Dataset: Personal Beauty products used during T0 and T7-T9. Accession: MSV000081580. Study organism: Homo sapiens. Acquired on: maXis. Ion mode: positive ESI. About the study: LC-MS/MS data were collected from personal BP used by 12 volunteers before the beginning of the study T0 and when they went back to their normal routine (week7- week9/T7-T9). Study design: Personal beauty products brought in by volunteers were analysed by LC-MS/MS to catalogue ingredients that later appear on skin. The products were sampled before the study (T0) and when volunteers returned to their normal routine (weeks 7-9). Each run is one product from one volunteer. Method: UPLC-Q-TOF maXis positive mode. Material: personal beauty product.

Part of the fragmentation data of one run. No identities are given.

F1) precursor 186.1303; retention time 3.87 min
mz_array = { 186.132,184.124,182.132,181.130,175.114,169.120,167.020,165.116,163.116,162.077,159.082,159.007,153.062,151.081,146.097,145.103,143.992,139.987,138.982,129.127,129.069,128.099,127.091,120.060,111.113,107.084,102.049,93.034,84.958 };
intensity_array = { 41.4,100.0,21.4,23.4,47.6,37.2,43.5,35.2,45.5,35.9,55.9,21.4,40.0,31.0,30.3,81.4,21.4,53.1,39.3,16.6,37.2,43.5,41.4,42.1,38.6,33.8,32.4,35.9,31.7 };

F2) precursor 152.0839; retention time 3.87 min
mz_array = { 149.066,137.057,133.104,117.092,109.062,106.992 };
intensity_array = { 100.0,65.5,48.8,76.2,65.5,38.1 };

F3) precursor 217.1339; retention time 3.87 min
mz_array = { 200.034,176.944,176.062,175.121,174.966,162.072,159.005,153.073,147.081,141.000,139.113 };
intensity_array = { 21.1,74.6,80.3,77.5,70.4,100.0,52.1,95.8,56.3,52.1,81.7 };

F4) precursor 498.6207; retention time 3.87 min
mz_array = { 496.215,462.227,441.158,437.841,431.264,369.193,348.015,347.189,337.884,331.165,323.836,313.207,309.073,305.018,301.218,298.089,267.043,265.162,264.838,262.147,261.048,260.996,254.153,250.896,243.151,221.144,211.092,199.121,194.911,177.116,166.088,146.092,135.098,133.087,102.067,89.060 };
intensity_array = { 23.1,25.3,38.7,33.9,31.2,25.8,21.5,28.0,24.7,23.1,29.0,25.3,22.6,29.0,21.5,24.2,37.6,36.5,47.9,25.8,22.0,28.5,23.7,22.6,36.5,28.5,31.7,38.7,24.2,100.0,33.3,33.9,28.5,64.5,38.7,62.4 };

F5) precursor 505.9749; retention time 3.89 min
mz_array = { 486.419,415.265,411.199,410.055,401.020,360.248,355.187,327.963,300.924,287.072,283.172,283.085,265.160,251.119,249.101,243.150,228.817,221.142,179.963,178.117,177.112,172.900,168.108,166.091,155.101,146.092,144.078,140.024,133.085,125.031,124.086,111.073,103.076,102.069,89.060,80.052 };
intensity_array = { 16.4,19.2,18.8,15.8,16.8,18.8,20.2,24.3,16.1,19.5,17.5,24.7,17.8,27.1,18.5,17.5,19.2,17.5,20.9,16.1,50.3,16.4,20.2,19.9,70.6,20.9,21.2,20.2,100.0,17.8,26.0,15.1,20.5,19.5,17.1,21.2 };

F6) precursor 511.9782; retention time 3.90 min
mz_array = { 509.970,503.297,470.371,409.995,393.200,380.888,367.193,364.179,358.040,340.304,323.232,303.219,298.948,290.895,286.958,272.916,270.982,265.162,257.080,256.156,235.813,231.066,221.145,213.787,212.133,199.127,188.102,179.992,177.112,167.071,155.098,133.088,124.081,90.062,89.058,87.041 };
intensity_array = { 40.9,53.9,53.0,50.4,36.5,54.8,55.7,42.6,46.1,35.6,40.9,42.6,36.5,39.1,39.1,58.3,53.0,60.0,43.5,60.9,52.2,48.7,58.3,65.2,76.5,54.8,100.0,61.7,47.8,58.3,55.7,69.6,57.4,42.6,45.2,39.1 };

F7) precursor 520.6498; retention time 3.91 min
mz_array = { 472.797,443.056,395.221,385.125,382.135,377.227,337.113,332.961,309.940,283.174,280.958,270.315,267.069,258.983,256.927,251.072,249.100,243.150,232.203,221.138,203.093,199.129,195.091,177.113,170.976,168.105,166.999,166.091,155.099,146.099,133.083,131.066,124.082,117.097,89.059,87.049 };
intensity_array = { 22.1,27.0,22.5,24.0,24.0,22.5,22.1,32.8,31.9,28.4,25.5,21.6,29.9,25.5,27.0,26.5,30.4,34.3,37.3,61.8,23.5,36.8,25.5,52.0,29.4,30.4,24.0,30.9,28.4,37.3,100.0,21.1,29.4,27.9,61.8,22.1 };

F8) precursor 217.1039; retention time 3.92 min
mz_array = { 217.103,198.975,195.080,194.004,186.119,176.014,162.083,152.048,116.002 };
intensity_array = { 100.0,39.0,64.2,39.0,49.6,34.2,50.4,60.2,57.7 };

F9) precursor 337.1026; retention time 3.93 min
mz_array = { 337.104,332.932,319.216,317.252,309.978,309.111,303.004,299.110,296.814,295.193,279.118,263.817,250.134,241.022,238.783,230.094,229.973,225.885,223.094,211.014,209.109,191.058,169.125,156.985,153.850,145.015,143.066,104.949 };
intensity_array = { 100.0,9.2,35.1,48.1,37.4,45.0,29.0,35.9,65.6,26.7,27.5,20.6,26.7,20.6,27.5,38.2,28.2,22.9,32.1,20.6,23.7,45.8,50.4,48.1,24.4,55.0,67.9,4.6 };

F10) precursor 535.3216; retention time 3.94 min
mz_array = { 511.017,469.814,465.129,457.304,457.040,426.156,425.073,408.061,389.150,354.794,351.201,309.191,299.130,285.834,283.175,265.176,259.085,244.982,243.154,221.138,211.063,203.000,199.124,185.079,177.116,164.101,155.098,146.094,139.076,134.088,133.084,131.071,111.075,102.067,90.062,89.059 };
intensity_array = { 24.9,32.0,22.5,30.8,32.5,26.0,21.9,30.8,28.4,22.5,34.9,24.3,21.9,37.9,29.0,46.8,21.9,33.7,39.6,63.3,27.8,44.4,46.1,33.7,66.3,39.1,36.1,36.1,40.8,24.9,100.0,33.7,39.1,38.5,34.9,75.7 };

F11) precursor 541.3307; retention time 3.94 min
mz_array = { 539.305,528.497,507.501,505.303,498.986,498.493,456.140,447.061,407.130,376.085,348.954,346.922,345.054,331.215,329.867,309.191,299.110,287.177,276.184,276.154,270.848,253.165,243.149,221.135,199.126,177.113,175.029,173.078,173.007,167.076,133.087,131.072,124.079,102.069,89.056,80.052 };
intensity_array = { 36.7,53.0,49.6,52.1,53.9,50.4,44.4,36.7,39.3,35.9,42.7,41.0,58.1,35.9,47.9,61.5,49.6,41.9,36.7,43.6,50.4,54.7,61.5,55.6,46.1,89.7,42.7,47.0,39.3,44.4,100.0,41.0,72.7,62.4,50.4,44.4 };

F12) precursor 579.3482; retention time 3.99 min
mz_array = { 576.876,548.494,547.331,528.328,526.109,525.303,521.178,511.785,493.278,486.967,471.130,417.082,396.225,392.731,388.977,378.216,372.297,333.894,265.149,258.913,244.159,243.150,227.933,221.137,199.129,177.110,164.114,158.086,157.088,146.087,134.086,133.085,131.068,111.073,102.061,89.058 };
intensity_array = { 19.3,23.7,22.7,28.5,30.4,18.8,25.6,18.8,21.3,21.3,17.4,19.8,18.4,31.4,17.4,18.8,39.1,28.5,27.5,20.3,29.0,27.1,24.6,60.9,29.0,94.2,42.5,22.2,18.4,31.4,26.6,100.0,24.6,24.6,41.6,57.0 };
